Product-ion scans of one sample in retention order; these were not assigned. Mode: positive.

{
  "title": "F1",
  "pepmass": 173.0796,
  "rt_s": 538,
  "Mz": [173.0786,163.9731,161.0217,149.9388,148.9899,145.9626,142.9651,141.0011,135.9651,133.9311,133.1648,132.9573,131.9334,129.9773,126.9680,125.9865,125.9689,109.1016],
  "abundance": [100.0,11.7,11.4,15.3,7.5,10.1,4.5,3.6,10.4,17.2,12.0,8.1,32.5,7.8,9.4,7.5,6.8,7.8]
}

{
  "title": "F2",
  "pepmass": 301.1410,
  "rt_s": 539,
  "Mz": [301.1369,299.2748,299.2269,297.0523,284.8208,282.2775,276.9420,258.2831,258.2536,256.9891,245.8924,239.8783,236.9237,235.8713,235.0594,218.8433,217.8854,217.0555,198.0466,190.9676,187.9043,181.0056,174.9019,161.9677,134.0086,117.0666,97.9903],
  "abundance": [100.0,5.4,6.3,6.9,6.6,8.4,4.8,5.7,7.5,5.7,6.3,5.1,6.9,6.9,3.9,5.4,3.9,4.5,6.0,7.2,5.1,7.2,4.8,5.1,6.6,6.6,5.4]
}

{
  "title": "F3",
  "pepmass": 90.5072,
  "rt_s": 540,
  "Mz": [88.0252,88.0048,87.0033,78.0005],
  "abundance": [8.8,25.6,100.0,15.6]
}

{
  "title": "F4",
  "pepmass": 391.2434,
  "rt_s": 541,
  "Mz": [391.2449,389.2880,389.2300,383.2297,372.2659,369.2338,368.2287,360.1891,304.1591,302.1434,300.0190,283.2151,272.8737,223.0593,221.2238,208.1678,205.0185,185.0755,184.0724,156.8587,153.0665,149.0288,135.1197,134.1015,121.0618,109.0993,105.0720,86.1001],
  "abundance": [100.0,5.0,5.6,10.9,5.4,7.2,5.6,7.2,5.6,7.9,4.8,5.7,7.0,5.0,4.7,7.9,6.1,15.3,98.0,4.8,5.4,6.5,4.8,6.5,5.4,5.4,5.4,6.1]
}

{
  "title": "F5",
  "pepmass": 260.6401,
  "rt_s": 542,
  "Mz": [254.0806,249.1167,243.8910,239.0291,237.0312,236.8845,235.8916,230.1108,228.9753,228.9253,228.8827,225.8901,189.0314,175.9864,172.9518,159.0926,156.8908,154.9448,145.9594,139.1280,136.9291,118.9226,113.0282],
  "abundance": [44.1,42.4,42.4,40.7,37.3,54.2,50.8,33.9,74.6,35.6,37.3,47.4,42.4,32.2,39.0,50.8,30.5,67.8,32.2,45.8,100.0,33.9,35.6]
}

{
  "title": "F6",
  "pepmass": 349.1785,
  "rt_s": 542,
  "Mz": [349.1788,346.9602,343.9266,333.0477,309.2139,308.9780,306.9375,292.9872,291.9579,286.0699,283.8761,281.0833,278.0724,275.9712,267.9412,267.2625,264.7341,246.8790,241.8989,227.1985,221.8802,216.9227,210.8778,200.0438,170.9653,138.8997,130.9571,93.0664],
  "abundance": [100.0,15.5,8.2,9.4,9.4,6.9,9.4,26.6,9.4,10.7,12.0,10.7,8.6,7.7,8.6,8.6,17.6,12.9,6.9,9.9,8.6,11.2,15.0,9.9,9.9,7.3,11.2,11.6]
}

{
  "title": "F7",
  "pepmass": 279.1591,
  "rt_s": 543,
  "Mz": [265.0386,257.0027,256.7754,254.0851,236.1314,207.9658,205.0873,199.9473,197.1218,178.9657,172.9871,169.9190,163.0770,156.8928,154.9451,150.0299,149.0239,135.0034,115.9640,111.0336,84.0824],
  "abundance": [8.9,7.0,10.1,7.0,12.5,4.3,40.1,9.7,12.5,5.8,5.1,8.2,9.7,7.4,10.5,15.6,100.0,8.9,7.4,18.7,17.5]
}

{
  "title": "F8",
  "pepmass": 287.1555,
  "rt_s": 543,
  "Mz": [287.1552,271.9435,267.2723,267.1888,265.0393,264.9392,258.8875,256.0027,246.0414,245.9932,245.0872,243.0749,240.0969,221.8584,218.9037,216.8929,205.1084,195.9444,195.0891,185.9468,181.0875,180.0819,165.0183,140.9238,136.9291,133.9766,85.1047,85.0837],
  "abundance": [49.4,6.5,4.8,6.8,11.6,9.4,9.0,6.5,5.2,4.2,8.4,7.4,8.7,4.5,7.4,6.5,7.4,3.5,8.7,11.6,67.1,100.0,7.4,7.1,7.7,7.7,8.4,8.4]
}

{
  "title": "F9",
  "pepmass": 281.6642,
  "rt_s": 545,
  "Mz": [258.1553,257.9377,256.9531,254.1398,251.1697,241.1010,240.0998,239.1478,237.9126,233.9395,231.9023,184.8806,184.0745,184.0513,181.0902,181.0392,164.9516,162.9492,157.2018,155.0158,150.0245,143.0188,139.0344,136.9291,124.9977,118.9207,85.1000,83.0838],
  "abundance": [9.1,7.1,7.1,7.7,17.3,17.6,100.0,10.2,9.7,8.0,9.9,7.7,49.1,7.1,7.4,7.7,7.1,17.0,7.4,8.8,7.4,9.4,9.7,15.1,10.8,10.2,9.4,9.7]
}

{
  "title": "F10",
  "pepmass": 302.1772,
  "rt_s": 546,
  "Mz": [300.1738,299.6716,297.9775,292.1694,291.1696,283.1747,282.1652,281.8935,280.7295,264.9206,254.9962,241.1266,240.0997,223.9579,215.9987,210.9665,184.0719,181.0222,167.0446,156.8988,141.0356,125.0017,118.9157,112.9919,88.0413,86.0975,85.1023,82.9802],
  "abundance": [11.1,30.1,10.5,18.0,68.6,16.7,77.1,11.1,10.8,9.1,16.3,10.1,100.0,13.1,10.1,9.1,45.4,10.8,11.4,15.7,10.5,27.8,12.4,9.8,10.5,10.1,9.1,14.4]
}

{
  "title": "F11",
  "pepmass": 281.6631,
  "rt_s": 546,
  "Mz": [267.2681,265.2581,263.1557,256.0063,254.2935,247.2364,242.1036,241.8866,241.1164,240.0983,227.8695,221.9842,215.9272,199.9183,185.0814,184.0702,183.0634,176.8983,166.9916,166.0624,162.9194,150.0311,136.9349,127.1542,125.0031,116.9688,104.1044,88.0418],
  "abundance": [9.4,18.4,13.9,8.4,11.3,7.4,10.7,17.8,8.1,100.0,10.7,7.8,16.5,11.0,14.2,15.2,8.7,8.4,14.6,11.3,8.4,8.1,34.3,13.3,10.7,11.7,20.4,8.1]
}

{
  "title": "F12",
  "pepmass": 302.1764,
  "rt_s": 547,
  "Mz": [299.6725,292.1372,291.1726,282.1598,265.2570,262.8685,259.9819,259.8955,259.2667,254.9896,247.2319,241.1067,240.0989,235.8871,231.7360,217.1076,202.8943,198.9626,184.0760,180.9580,167.0452,138.9088,125.0019,118.9260,109.1008,97.0669,88.0374,86.0976],
  "abundance": [44.1,19.3,100.0,27.7,32.7,18.3,9.9,10.9,9.9,12.9,11.9,10.4,28.2,13.4,11.9,14.4,10.9,19.3,45.0,19.8,15.8,11.9,18.8,10.4,14.9,20.8,14.9,15.8]
}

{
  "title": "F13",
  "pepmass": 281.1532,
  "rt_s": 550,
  "Mz": [270.1452,269.8460,261.1372,251.1008,238.9625,234.9359,229.9787,228.9754,219.1749,210.9695,210.9273,194.9494,193.9075,192.9136,190.8725,179.9727,179.1114,174.9473,174.8955,158.8853,154.9248,149.0168,147.1187,136.9324,118.9170,107.0513,97.0978,81.0705],
  "abundance": [25.1,10.8,10.8,10.8,12.0,10.0,9.6,16.6,9.3,15.4,9.6,8.9,8.9,9.3,9.3,8.5,10.8,8.9,9.6,13.1,12.0,14.7,13.1,100.0,17.4,12.4,12.4,10.8]
}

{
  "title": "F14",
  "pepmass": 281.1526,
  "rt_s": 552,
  "Mz": [279.1464,270.1448,265.2483,240.1096,239.8791,233.9365,222.1092,216.9124,215.9273,198.9742,198.1314,193.9583,192.9622,192.9092,184.0740,179.1133,176.9134,175.9453,167.0453,166.0681,156.8997,154.9438,136.9334,126.9696,124.1231,118.9213,112.9919,95.0838],
  "abundance": [19.3,96.6,21.0,20.2,29.4,27.7,22.7,21.9,78.2,25.2,17.7,26.0,56.3,21.0,100.0,25.2,19.3,19.3,32.8,22.7,47.9,18.5,43.7,18.5,28.6,40.3,18.5,21.9]
}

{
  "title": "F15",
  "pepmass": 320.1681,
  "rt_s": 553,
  "Mz": [315.0142,309.1575,302.1825,299.6768,296.0640,291.1726,279.0961,269.0034,258.0057,256.0298,256.0015,254.9832,239.9903,236.9283,228.9775,192.9561,186.9389,184.0728,180.9660,172.9555,169.0461,167.0439,136.9353,132.9666,125.0019,118.9212,112.9900,85.0984],
  "abundance": [29.0,37.5,25.0,73.7,36.2,100.0,18.4,22.4,25.0,30.3,30.3,21.7,31.6,27.6,21.7,27.6,17.8,51.3,23.0,34.2,17.8,21.1,25.0,31.6,21.1,40.8,30.3,19.7]
}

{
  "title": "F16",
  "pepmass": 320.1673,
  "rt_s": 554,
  "Mz": [309.6627,300.8828,299.6763,298.0397,296.0604,291.1707,282.1620,273.1574,254.9919,241.0986,240.0789,216.9803,210.9668,208.0081,187.0152,185.8657,184.0701,165.0201,163.9482,162.9467,154.9414,142.9596,137.1342,136.9300,123.1116,112.9915,112.0182,104.1081],
  "abundance": [20.9,21.5,58.3,19.6,28.5,100.0,23.4,22.2,19.6,23.4,18.4,17.1,23.4,23.4,21.5,17.7,65.8,20.3,16.5,57.0,19.6,33.5,16.5,34.8,18.4,39.9,19.6,70.3]
}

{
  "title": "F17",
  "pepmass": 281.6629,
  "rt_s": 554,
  "Mz": [273.1705,254.9922,240.1018,236.9823,228.9757,211.1440,210.9620,192.9513,185.0746,184.0734,181.0259,167.0414,162.9520,158.0423,154.9423,149.0331,136.9323,132.0312,131.0014,124.9999,118.9204,112.9919,104.1084],
  "abundance": [10.7,27.9,12.5,16.6,18.5,13.5,23.5,31.0,13.5,72.4,11.0,17.2,20.1,20.7,12.9,23.5,19.8,11.6,24.1,13.2,44.5,43.6,100.0]
}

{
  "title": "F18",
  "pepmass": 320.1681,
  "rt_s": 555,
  "Mz": [316.0127,309.1591,299.6794,296.0595,294.3290,292.1835,291.1645,290.8783,285.1825,282.1404,281.9068,274.0364,268.2779,258.0199,256.0010,241.9998,240.0945,239.9904,192.9569,185.0787,184.0741,181.0334,172.9516,162.9450,154.9436,153.9962,125.0005,104.1146],
  "abundance": [23.6,45.7,55.9,33.1,25.2,23.6,100.0,23.6,26.0,26.8,31.5,23.6,21.3,21.3,39.4,27.6,29.9,21.3,31.5,26.0,38.6,30.7,25.2,27.6,21.3,23.6,55.9,23.6]
}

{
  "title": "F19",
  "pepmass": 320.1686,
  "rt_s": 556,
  "Mz": [318.6631,299.6707,297.0608,294.8064,291.1645,290.7053,284.0230,282.1590,281.9177,265.0181,261.1259,258.0434,258.0157,256.0229,254.9554,253.8832,237.9928,237.1447,224.0450,205.2630,202.9339,201.9409,199.9428,184.9381,184.1046,184.0748,180.9567,167.0468],
  "abundance": [35.5,86.9,36.8,56.6,67.1,54.0,34.2,40.8,42.1,31.6,42.1,50.0,51.3,30.3,29.0,29.0,31.6,29.0,35.5,35.5,35.5,29.0,36.8,39.5,51.3,100.0,54.0,40.8]
}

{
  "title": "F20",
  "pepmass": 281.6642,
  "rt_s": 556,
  "Mz": [265.2475,240.0971,228.9778,222.9944,216.9740,193.9876,192.9559,190.8708,184.0707,180.9563,174.8998,169.0466,167.0399,162.9455,149.1056,149.0336,139.0378,136.9235,130.9987,118.9216,112.9862,105.1106,104.1046,97.0985,88.0415,86.0965],
  "abundance": [27.7,29.8,28.7,28.7,62.7,29.8,29.8,26.6,100.0,50.0,31.9,37.2,43.6,58.5,34.0,27.7,47.9,61.7,58.5,86.2,30.9,61.7,59.6,29.8,87.3,27.7]
}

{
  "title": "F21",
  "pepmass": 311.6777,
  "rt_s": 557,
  "Mz": [308.6662,308.1657,307.1657,299.6769,299.1621,293.1180,291.1658,290.1560,289.8780,286.9656,267.2713,256.0197,250.9365,241.1026,240.0986,237.9913,227.9300,220.9413,209.9552,184.0731,178.0496,176.9176,158.9046,137.1337,129.0715,109.1039,86.1002,85.1043],
  "abundance": [36.8,31.9,28.1,23.8,40.6,21.6,36.2,31.3,18.4,18.4,24.3,28.1,18.4,27.0,100.0,47.0,24.9,21.1,17.3,37.3,17.8,16.8,20.5,23.2,17.3,18.4,18.9,18.9]
}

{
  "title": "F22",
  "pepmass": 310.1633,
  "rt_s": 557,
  "Mz": [308.1591,299.6796,296.0572,292.1176,283.0928,278.9120,274.0341,267.2730,265.1559,258.0134,256.0221,254.9679,249.1353,249.1043,240.1022,237.9944,218.9417,209.9344,204.0676,196.0601,184.0728,175.0084,174.9047,118.9193,109.1056,95.0882,87.0767,86.0940],
  "abundance": [79.5,43.6,66.7,42.3,35.9,35.9,57.7,100.0,35.9,38.5,38.5,76.9,38.5,62.8,56.4,43.6,38.5,39.7,42.3,35.9,50.0,52.6,44.9,37.2,44.9,84.6,39.7,37.2]
}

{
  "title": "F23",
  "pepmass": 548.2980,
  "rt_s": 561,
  "Mz": [548.2997,546.4091,546.3543,546.3012,545.3137,544.8068,518.2349,488.2913,487.2774,480.2889,471.2820,462.2713,461.2639,443.2585,411.0222,381.2925,341.3048,315.0200,308.0982,285.9821,207.9960,203.0604,185.0754,184.0747,181.0104,104.1072,81.1156,75.0620],
  "abundance": [100.0,14.4,75.4,13.0,11.0,7.4,7.2,10.2,33.6,7.0,6.2,19.3,48.6,13.0,13.6,10.4,20.0,6.6,6.8,7.9,7.6,6.2,15.3,33.3,7.2,18.5,6.2,7.2]
}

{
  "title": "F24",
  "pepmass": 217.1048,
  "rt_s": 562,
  "Mz": [217.1052,208.0948,203.9952,196.1115,192.9714,192.0143,176.9068,175.9887,174.9536,173.9896,172.1064,167.0789,159.0155,149.0137,143.0879,134.9613,133.9277,132.9549,131.0013,107.0870,99.0785,91.0543],
  "abundance": [100.0,5.8,5.2,11.8,6.4,6.7,5.8,4.1,4.5,5.2,4.7,7.3,3.9,4.7,4.5,5.6,10.7,4.1,4.3,7.1,4.7,5.8]
}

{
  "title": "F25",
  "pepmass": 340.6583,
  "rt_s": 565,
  "Mz": [338.6601,334.9346,330.1449,329.6522,329.1470,320.9188,320.1428,318.9956,316.9919,314.1245,311.1337,298.6737,293.1543,285.0051,283.2593,272.1016,270.2236,237.0247,192.9555,169.1976,163.1452,155.0322,141.1680,136.9305,131.0873,127.1477,118.9228,109.0995],
  "abundance": [18.8,14.5,18.4,50.2,100.0,17.4,89.8,13.0,36.7,15.9,19.3,18.4,13.5,14.5,12.6,16.9,15.9,12.1,15.0,14.5,12.6,15.5,15.0,36.2,13.0,15.5,24.2,17.4]
}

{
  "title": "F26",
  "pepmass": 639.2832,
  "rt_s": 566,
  "Mz": [639.2788,636.4240,625.5553,540.4595,535.2695,495.2433,478.2295,477.2287,459.7145,459.2202,455.3384,401.0501,341.2337,335.0128,329.0457,298.9871,228.9812,219.0782,212.9822,210.9736,210.8950,185.0746,184.0741,166.0648,154.9418,136.9345,125.0006,81.0328],
  "abundance": [99.0,6.7,4.1,4.9,6.2,5.3,8.0,12.9,4.4,6.6,6.7,4.6,5.9,4.1,5.4,6.7,7.0,4.1,4.4,3.9,4.4,19.9,100.0,4.4,6.5,9.5,14.1,4.3]
}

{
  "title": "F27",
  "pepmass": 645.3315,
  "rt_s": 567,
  "Mz": [645.3281,642.2828,635.8345,628.4965,627.4744,604.1902,548.3613,547.3577,534.2466,513.2350,466.2360,465.2332,447.2730,425.1095,359.1045,293.0253,286.9903,282.0758,261.1276,257.2475,243.1150,203.1812,184.0956,184.0743,183.0390,142.0850,136.0656,85.1033],
  "abundance": [100.0,3.3,4.0,5.5,4.6,3.7,21.3,80.3,3.3,3.7,5.5,40.3,3.3,3.3,26.9,3.8,22.5,4.7,22.6,5.8,3.3,4.1,7.4,7.8,3.7,3.9,3.3,3.2]
}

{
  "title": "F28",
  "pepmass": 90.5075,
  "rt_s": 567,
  "Mz": [89.0014,88.0033,87.0039,83.9967,82.9980,81.9601,79.0171,78.9977,77.9989],
  "abundance": [8.6,74.7,100.0,8.4,24.3,6.2,20.8,15.6,32.6]
}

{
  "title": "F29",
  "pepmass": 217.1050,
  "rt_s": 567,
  "Mz": [217.1073,210.9270,205.1183,202.1272,197.1108,196.1111,193.0098,192.9604,187.0726,178.9936,176.9546,174.9588,156.9778,153.9319,149.0150,131.0036,130.0907,95.0873],
  "abundance": [100.0,9.8,14.9,5.7,7.6,4.9,7.3,11.7,5.7,8.9,4.3,5.4,6.0,4.9,6.0,8.1,4.3,7.6]
}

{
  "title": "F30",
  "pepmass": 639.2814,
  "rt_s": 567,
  "Mz": [639.2874,637.4267,636.4226,621.3679,496.2472,477.2365,459.2278,439.2135,391.0302,373.0206,337.0136,316.9930,270.3105,210.9660,192.9607,185.0784,184.0734,124.9981,86.0961],
  "abundance": [27.6,5.9,17.2,2.4,3.4,4.4,3.0,2.1,2.2,4.3,2.4,2.6,2.8,4.0,2.6,4.4,100.0,8.2,2.7]
}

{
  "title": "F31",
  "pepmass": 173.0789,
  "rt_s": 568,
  "Mz": [173.0772,167.9781,155.9721,154.9660,153.9617,150.9670,142.9547,133.9296,132.9550,125.9875,125.9397,108.9171,101.0262,90.9748],
  "abundance": [100.0,8.4,5.3,10.0,6.5,6.2,5.3,5.9,8.1,6.9,6.9,8.1,7.8,6.2]
}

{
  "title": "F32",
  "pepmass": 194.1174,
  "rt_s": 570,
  "Mz": [182.0924,178.9894,176.9946,170.9738,167.1529,154.9618,135.0426,126.9426,120.0788],
  "abundance": [38.6,17.5,15.8,12.3,16.7,21.1,100.0,21.1,15.8]
}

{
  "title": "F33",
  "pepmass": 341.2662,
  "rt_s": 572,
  "Mz": [341.2658,339.3425,335.0210,329.6517,329.1505,323.2291,322.1715,320.3725,316.9885,309.1071,303.9747,298.2562,298.0204,296.9013,284.1953,280.9345,279.8969,276.9475,232.9742,177.9380,177.8885,166.9990,162.9050,154.9491,135.0020,119.0156,86.1068,86.0601],
  "abundance": [100.0,3.4,2.3,2.0,2.4,2.1,2.2,3.1,2.0,3.9,2.2,2.8,2.7,2.7,3.0,2.3,1.7,2.8,2.2,2.0,3.1,3.5,1.6,2.0,2.4,1.9,2.9,1.8]
}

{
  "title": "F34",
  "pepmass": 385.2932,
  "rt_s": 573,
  "Mz": [385.2934,383.7298,383.1728,366.2908,360.9203,356.0871,346.0376,339.1498,333.0367,317.0110,312.7182,302.8296,287.0895,273.0476,243.0992,242.9369,238.8282,235.8993,226.8672,220.9108,199.1382,184.0704,179.0440,171.1191,157.8614,142.0258,118.9178,95.0911],
  "abundance": [100.0,3.0,3.8,2.1,2.3,2.2,2.6,2.2,2.6,2.8,3.2,2.2,2.3,2.1,2.3,2.1,2.9,3.4,2.3,4.1,3.7,6.3,3.3,3.7,3.7,5.0,2.6,4.4]
}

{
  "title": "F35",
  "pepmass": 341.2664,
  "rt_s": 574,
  "Mz": [341.2680,339.3091,329.2000,323.2854,322.9462,320.9897,320.1409,296.9642,287.1042,282.9435,282.8257,279.9094,278.8545,250.9850,247.2385,243.0691,240.2856,203.0195,195.0706,194.9335,192.9594,192.1496,189.1640,179.1725,164.0988,137.0984,136.9293,86.0965],
  "abundance": [100.0,6.8,7.1,8.8,10.2,9.5,12.6,9.2,10.5,9.2,7.5,8.2,9.5,11.9,7.8,10.9,14.3,8.8,7.5,6.1,7.8,7.5,10.2,9.5,9.2,10.9,7.8,10.2]
}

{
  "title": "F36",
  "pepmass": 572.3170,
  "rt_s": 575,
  "Mz": [572.3179,570.3436,565.3211,539.2278,536.8034,508.7947,499.2893,498.8008,444.3325,438.2985,411.0129,383.2974,331.6930,308.0930,291.0779,276.9281,244.9117,222.0770,217.1628,205.1543,185.0681,184.0746,178.1290,161.1027,154.9374,142.0214,104.1091,80.9300],
  "abundance": [69.7,10.1,7.6,9.1,8.1,7.4,8.9,10.8,7.1,10.6,7.4,8.4,8.9,16.3,7.1,7.9,7.4,9.1,8.4,7.6,7.1,100.0,7.4,8.4,7.6,7.9,15.8,7.9]
}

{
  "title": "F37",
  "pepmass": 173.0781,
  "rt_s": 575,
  "Mz": [173.0781,160.9740,158.0278,149.9598,135.9673,133.9762,133.9271,133.0131,105.9734],
  "abundance": [100.0,7.5,7.5,10.1,8.1,8.4,5.8,11.0,7.5]
}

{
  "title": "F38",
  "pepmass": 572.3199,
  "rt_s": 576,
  "Mz": [572.3244,570.3164,570.2773,547.2772,541.2564,535.3276,533.0723,532.1842,505.8195,499.7984,491.2023,484.1487,478.7387,428.0573,411.0214,409.2566,396.0500,366.7419,337.2368,317.6971,313.2767,310.3084,308.0928,265.9303,236.0069,184.0740,183.9940,83.0462],
  "abundance": [54.3,8.5,13.0,7.0,7.6,7.4,6.1,6.5,5.9,7.0,6.5,8.0,6.1,8.9,8.5,7.0,7.2,9.6,6.7,7.0,8.0,6.1,15.9,7.4,6.1,100.0,6.5,5.9]
}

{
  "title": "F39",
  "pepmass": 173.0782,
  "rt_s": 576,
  "Mz": [173.0773,167.9547,163.9715,158.0191,155.9763,154.9620,150.1020,149.9396,142.9575,133.9286,132.9536,132.9245,132.0087,131.0655,126.9657],
  "abundance": [100.0,7.5,8.9,9.2,9.2,15.8,5.1,7.9,15.8,7.2,7.9,6.8,7.5,5.1,9.9]
}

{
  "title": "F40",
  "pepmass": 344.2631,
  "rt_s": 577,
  "Mz": [344.2630,342.3705,337.2148,330.4049,327.2422,322.1827,313.7235,302.8880,298.2540,284.8091,281.2457,255.0603,246.8741,240.2680,238.8720,233.9663,229.1129,224.0030,218.0854,155.9729,154.9750,152.1499,151.1459,140.9866,136.9577,128.0610,99.0262,83.0836],
  "abundance": [100.0,3.6,4.6,8.2,7.5,4.8,6.6,3.6,4.8,5.1,3.6,4.4,3.4,15.0,3.9,5.1,3.9,5.4,4.8,3.7,4.8,4.6,4.8,9.7,4.1,4.3,4.3,5.6]
}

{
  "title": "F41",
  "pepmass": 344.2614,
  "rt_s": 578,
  "Mz": [344.2649,332.1877,327.2408,325.2833,323.6665,300.1423,298.2578,296.8489,281.2326,277.9496,272.2467,272.0479,267.8972,264.2703,260.0290,255.2131,240.2683,236.9284,206.0240,189.0496,187.1563,177.9694,177.0094,175.0158,174.9031,153.0534,135.0041,93.0682],
  "abundance": [100.0,10.2,12.0,8.6,12.8,12.8,20.3,12.4,8.6,9.0,9.0,9.0,8.3,12.0,9.8,21.8,39.5,7.5,8.6,10.2,10.9,9.0,9.0,10.2,10.2,13.5,11.3,12.0]
}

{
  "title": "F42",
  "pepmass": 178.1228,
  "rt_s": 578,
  "Mz": [178.1239,165.9731,162.0645,153.9337,140.9957,135.9095,120.0522,119.0507,91.0518],
  "abundance": [100.0,3.2,6.9,11.2,5.5,9.6,8.5,17.2,4.6]
}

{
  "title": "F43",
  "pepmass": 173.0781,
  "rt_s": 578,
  "Mz": [173.0809,159.0125,155.9711,154.9621,148.9457,133.9332,131.9279,125.9657,90.9017],
  "abundance": [100.0,5.0,7.6,9.0,3.4,9.2,3.6,14.8,8.4]
}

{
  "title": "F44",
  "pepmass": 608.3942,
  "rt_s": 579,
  "Mz": [608.3962,602.3336,596.6680,563.2113,515.2797,506.6508,506.3669,499.0740,478.7290,468.3860,467.3703,431.7418,426.3299,425.5023,425.3241,424.2251,421.7188,372.8064,365.3148,311.2200,308.0902,285.0005,262.9860,187.0671,185.0723,184.0746,125.0017,119.0848],
  "abundance": [60.7,2.8,2.9,3.1,3.4,3.1,7.7,3.2,3.3,2.9,5.6,2.6,9.7,3.3,18.9,2.9,2.5,2.6,2.9,3.0,2.9,2.7,4.8,3.6,4.5,100.0,4.9,2.7]
}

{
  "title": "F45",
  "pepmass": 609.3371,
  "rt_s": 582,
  "Mz": [609.3423,607.3297,531.5459,529.7853,514.2867,467.3731,463.1542,432.1393,426.3282,425.3302,423.0035,397.1032,386.2483,384.3170,377.1505,367.1908,355.3543,349.9799,341.2978,330.6984,245.0722,216.1338,195.0779,184.0705,180.1411,161.9647,154.0678,125.0022],
  "abundance": [100.0,3.9,3.4,2.8,2.7,7.5,3.0,3.1,5.8,18.1,2.8,3.1,2.8,2.8,3.5,4.6,2.9,3.3,2.9,4.1,2.6,3.0,3.2,11.4,3.5,4.7,2.6,3.6]
}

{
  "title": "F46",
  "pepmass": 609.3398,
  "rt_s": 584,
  "Mz": [609.3353,607.3189,606.1606,597.6718,555.2618,526.2336,475.9174,467.3703,447.6845,437.8427,428.0250,427.3316,425.3257,425.2726,385.3329,384.7314,384.3239,350.1627,346.0852,342.3039,341.3076,263.1502,257.0414,245.1499,210.0834,187.0587,184.0722,142.0344],
  "abundance": [100.0,3.9,4.0,4.0,3.9,4.3,4.0,4.0,4.3,3.7,5.3,4.3,20.9,11.6,4.2,5.0,6.6,7.5,3.9,3.6,4.6,3.9,4.0,3.6,3.7,3.6,15.2,4.3]
}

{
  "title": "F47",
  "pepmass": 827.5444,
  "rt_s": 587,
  "Mz": [823.8707,791.9992,771.4692,655.3359,647.6180,639.5446,623.1055,592.0994,567.4149,552.2383,545.2930,435.2264,426.2654,425.2678,422.2607,387.8878,384.9559,375.1441,344.1152,313.2806,312.0803,231.0134,212.0462,184.0760,140.8410,124.9974,111.1189,86.0938],
  "abundance": [3.9,5.1,4.3,4.4,5.1,4.4,4.3,3.9,3.9,3.7,5.1,3.9,36.6,100.0,7.9,4.1,4.1,4.6,3.9,3.7,4.0,3.9,4.6,32.6,4.7,6.2,6.5,3.9]
}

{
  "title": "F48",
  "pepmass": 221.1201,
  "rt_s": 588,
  "Mz": [221.1201,212.2650,212.1106,210.8611,205.9690,203.9749,202.1166,201.1700,200.9507,179.1274,167.0192,165.0105,163.0439,161.0266,149.0144,138.9898,137.9191,135.1142,130.9975,117.0718,115.0600,113.9845,109.1007,95.0872,83.0813,81.0688,80.9475,75.0422],
  "abundance": [100.0,5.2,11.4,6.9,4.5,4.7,4.2,4.0,5.0,7.2,4.2,5.4,8.4,4.0,11.1,3.9,9.2,6.7,7.9,7.6,7.7,4.9,4.4,6.1,5.7,4.5,8.9,4.7]
}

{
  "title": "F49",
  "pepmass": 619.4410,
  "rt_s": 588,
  "Mz": [619.4382,610.8815,568.5667,533.2745,523.3701,507.8741,506.3598,496.0296,469.5290,439.3398,413.9806,372.2917,371.8173,367.2437,359.1003,319.2199,299.0744,243.1293,233.1833,219.0713,184.0727,179.0480,171.1146,136.0679,136.0517,99.0432,98.9234,79.0240],
  "abundance": [100.0,2.0,2.0,1.8,2.0,2.2,1.9,2.5,1.9,2.9,2.0,2.4,1.9,2.3,1.9,2.6,2.5,2.0,1.7,2.0,13.6,3.2,1.7,2.1,1.8,1.8,1.7,1.7]
}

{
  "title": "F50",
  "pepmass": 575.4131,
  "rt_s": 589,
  "Mz": [575.4141,573.8380,573.3836,573.3374,572.8154,572.3245,554.8202,554.1308,536.8801,536.1837,534.6396,483.4684,420.7875,410.1649,395.8253,386.2056,369.9986,362.1715,319.1979,308.0916,282.1971,201.1070,184.0728,134.0919,129.0746,124.9988,93.0708,76.0246],
  "abundance": [100.0,4.6,2.0,2.9,5.1,4.6,1.7,1.7,2.0,1.8,1.6,1.9,1.7,1.8,1.8,1.9,1.6,1.6,1.6,3.0,1.6,1.9,11.3,1.7,1.7,1.8,1.8,3.0]
}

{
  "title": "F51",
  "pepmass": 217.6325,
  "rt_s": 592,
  "Mz": [206.1245,203.1788,198.1225,197.1193,197.0883,197.0635,197.0444,182.1125,167.0233,166.0808,165.1132,163.0377,160.0903,153.9259,149.0164,147.1132,134.9975,133.9310,131.0023,123.1160,121.0990,113.9944,112.0334,110.1061,108.0923,107.0813,100.9915,81.0686],
  "abundance": [40.8,6.2,7.5,100.0,8.9,6.4,6.2,4.6,9.3,7.0,4.6,6.4,5.2,4.1,18.4,4.3,4.8,7.7,73.7,8.3,4.4,5.6,7.3,4.3,5.2,5.0,5.8,15.5]
}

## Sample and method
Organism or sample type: Mus musculus
Mass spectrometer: maXis
Health: autism spectrum disorder model
Project: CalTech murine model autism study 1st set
